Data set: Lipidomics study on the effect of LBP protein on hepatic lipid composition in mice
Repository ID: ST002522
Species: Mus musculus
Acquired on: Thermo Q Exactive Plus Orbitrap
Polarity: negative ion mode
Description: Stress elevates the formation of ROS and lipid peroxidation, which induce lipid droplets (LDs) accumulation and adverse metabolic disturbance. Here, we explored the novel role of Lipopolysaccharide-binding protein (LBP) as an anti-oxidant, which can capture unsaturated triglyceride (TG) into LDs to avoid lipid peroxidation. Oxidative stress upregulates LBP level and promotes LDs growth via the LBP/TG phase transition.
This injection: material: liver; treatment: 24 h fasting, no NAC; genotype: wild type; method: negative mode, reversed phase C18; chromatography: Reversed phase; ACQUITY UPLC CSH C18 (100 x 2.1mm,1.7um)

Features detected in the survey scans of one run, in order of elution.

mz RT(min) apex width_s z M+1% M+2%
659.5054 3.53 8.6e4 7 - - -
527.1940 3.53 6.7e4 10 - - -
498.3802 3.53 5.4e4 6 - - -
553.4589 3.55 3.1e5 11 1 43 -
573.3584 3.55 2.4e5 10 1 33 -
758.4225 3.55 2.2e5 7 1 58 -
675.3355 3.55 1.8e5 8 1 48 -
516.1819 3.55 1.4e5 11 1 32 -
667.4375 3.55 1.1e5 13 1 40 -
448.1485 3.55 1.1e5 14 - - -
527.3533 3.55 1.0e5 8 - - -
458.1768 3.55 9.5e4 8 1 33 -
742.4276 3.55 7.2e4 7 - - -
414.2262 3.55 6.8e4 10 - - -
465.2239 3.55 6.1e4 8 - - -
459.2064 3.55 6.0e4 10 - - -
445.1685 3.55 5.6e4 11 - - -
595.1823 3.55 5.4e4 7 - - -
474.1712 3.58 2.1e5 10 1 39 -
570.4496 3.58 1.3e5 11 1 30 -
543.4302 3.58 1.1e5 11 1 57 -
427.1793 3.58 9.9e4 10 - - -
732.4056 3.58 7.8e4 20 1 58 -
455.1897 3.60 5.7e5 11 1 33 8
355.2642 3.60 5.2e5 10 1 26 -
734.4227 3.60 3.7e5 11 1 56 21
325.2747 3.60 1.6e5 10 1 20 -
718.4276 3.60 1.4e5 10 1 62 -
496.3044 3.60 1.3e5 11 1 38 -
784.4382 3.60 9.1e4 7 1 66 -
500.1869 3.60 7.3e4 10 - - -
505.3352 3.60 5.7e4 11 - - -
423.2523 3.60 5.5e4 10 - - -
590.3483 3.60 5.4e4 14 - - -
587.3744 3.62 5.4e5 10 1 44 6
577.3455 3.62 2.0e5 11 - - -
541.3680 3.62 2.0e5 10 1 33 -
668.4120 3.62 1.7e5 12 1 55 20
481.3322 3.62 1.7e5 10 1 34 -
579.3429 3.62 9.5e4 8 1 31 -
686.4112 3.62 6.8e4 12 - - -
604.3640 3.64 8.9e4 10 1 50 -
761.4403 3.64 7.0e4 8 - - -
398.2700 3.67 8.6e5 10 1 33 4
305.2485 3.67 5.6e5 13 1 20 -
403.1792 3.67 1.5e5 11 1 21 -
694.4277 3.67 1.5e5 8 1 46 -
434.1764 3.67 1.3e5 15 1 31 -
492.1821 3.67 1.2e5 10 1 34 -
412.1559 3.67 1.1e5 14 1 35 -
760.5193 3.67 9.3e4 10 1 52 -
466.2574 3.67 7.0e4 10 - - -
450.1715 3.69 5.4e5 14 1 30 8
367.1581 3.69 4.9e5 14 1 19 -
684.4068 3.69 4.6e5 14 1 52 -
710.4224 3.69 4.1e5 10 1 46 20
701.3515 3.69 2.0e5 14 1 54 16
599.3743 3.69 1.3e5 10 1 44 -
436.3043 3.69 1.0e5 10 - - -
421.1691 3.69 9.9e4 13 - - -
672.4074 3.69 7.9e4 8 1 44 -
646.3909 3.69 6.4e4 15 - - -
713.3512 3.74 6.7e4 14 1 50 -
407.1812 3.76 6.5e4 7 - - -
521.3273 3.79 6.1e4 13 1 37 -
595.2631 3.81 7.3e4 11 1 35 -
731.2374 3.81 5.6e4 11 - - -
533.2918 3.83 1.0e6 13 1 30 4
601.2801 3.83 2.5e5 11 1 25 7
550.2825 3.83 2.4e5 13 1 31 -
669.2674 3.83 1.1e5 13 1 39 -
663.2508 3.83 7.9e4 11 1 34 -
737.2544 3.83 6.4e4 11 - - -
354.3012 3.85 2.0e5 11 1 22 -
523.2628 3.85 7.1e4 13 - - -
1124.3769 3.85 6.1e4 17 - - -
1122.3784 3.85 5.8e4 18 - - -
403.2642 3.88 2.7e5 11 1 31 7
448.1563 3.88 1.1e5 15 1 34 -
859.5372 3.88 1.1e5 14 1 61 22
472.1557 3.88 5.9e4 17 - - -
377.1430 3.88 5.5e4 35 - - -
596.3941 3.92 5.0e5 14 1 33 7
394.3325 3.95 4.5e5 20 1 27 5
393.1737 3.95 9.1e4 10 1 26 -
739.3669 3.97 1.9e5 10 1 57 18
625.3899 3.97 1.5e5 15 1 40 -
615.3611 3.97 7.9e4 13 1 41 40
689.3513 3.97 6.0e4 11 1 45 -
1126.3750 3.97 5.3e4 17 - - -
305.2484 3.99 3.6e5 15 1 23 -
622.4095 3.99 1.1e5 14 1 41 -
736.4381 4.02 2.1e5 7 1 61 21
710.4224 4.02 1.9e5 10 1 55 17
476.1870 4.04 6.5e5 8 1 34 7
429.1950 4.04 1.8e5 8 1 26 -
460.1925 4.04 1.4e5 10 1 35 -
447.1845 4.04 1.3e5 8 1 35 -
694.4278 4.04 6.7e4 8 1 55 -
466.1576 4.04 6.7e4 6 - - -
